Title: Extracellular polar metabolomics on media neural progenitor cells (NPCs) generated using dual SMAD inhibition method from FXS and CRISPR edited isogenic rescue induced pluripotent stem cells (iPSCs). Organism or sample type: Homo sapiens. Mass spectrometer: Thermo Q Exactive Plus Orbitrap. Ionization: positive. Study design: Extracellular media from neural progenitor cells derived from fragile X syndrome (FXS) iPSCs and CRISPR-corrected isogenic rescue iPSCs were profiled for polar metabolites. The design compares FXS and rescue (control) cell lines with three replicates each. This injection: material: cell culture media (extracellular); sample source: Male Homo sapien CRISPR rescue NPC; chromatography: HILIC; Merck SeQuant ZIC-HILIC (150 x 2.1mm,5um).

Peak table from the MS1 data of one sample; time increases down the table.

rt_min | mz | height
1.47 | 164.057 | 5.3e4
1.47 | 193.083 | 5.2e4
1.47 | 172.133 | 5.2e4
1.47 | 432.280 | 5.2e4
1.47 | 300.201 | 4.9e4
1.47 | 233.078 | 4.6e4
1.47 | 214.984 | 4.5e4
1.49 | 178.131 | 1.1e5
1.49 | 239.248 | 5.3e4
1.49 | 153.077 | 4.9e4
1.52 | 186.076 | 6.2e4
1.52 | 124.052 | 6.1e4
1.52 | 321.131 | 5.3e4
1.52 | 245.113 | 4.6e4
1.52 | 89.060 | 4.2e4
1.54 | 238.199 | 1.8e5
1.54 | 112.040 | 1.8e5
1.54 | 225.131 | 1.0e5
1.54 | 170.092 | 7.7e4
1.54 | 196.097 | 5.9e4
1.54 | 133.079 | 5.5e4
1.54 | 204.113 | 5.1e4
1.54 | 234.185 | 5.0e4
1.56 | 91.055 | 3.6e5
1.56 | 130.123 | 3.6e5
1.56 | 204.124 | 8.0e4
1.56 | 209.013 | 5.6e4
1.56 | 143.034 | 5.1e4
1.56 | 128.107 | 4.9e4
1.59 | 409.183 | 7.0e4
1.59 | 141.139 | 6.2e4
1.59 | 122.086 | 5.9e4
1.59 | 174.112 | 5.1e4
1.59 | 113.090 | 4.7e4
1.59 | 476.306 | 3.8e4
1.61 | 178.116 | 8.0e4
1.61 | 117.066 | 6.4e4
1.61 | 163.050 | 5.0e4
1.61 | 193.155 | 4.9e4
1.61 | 100.087 | 3.8e4
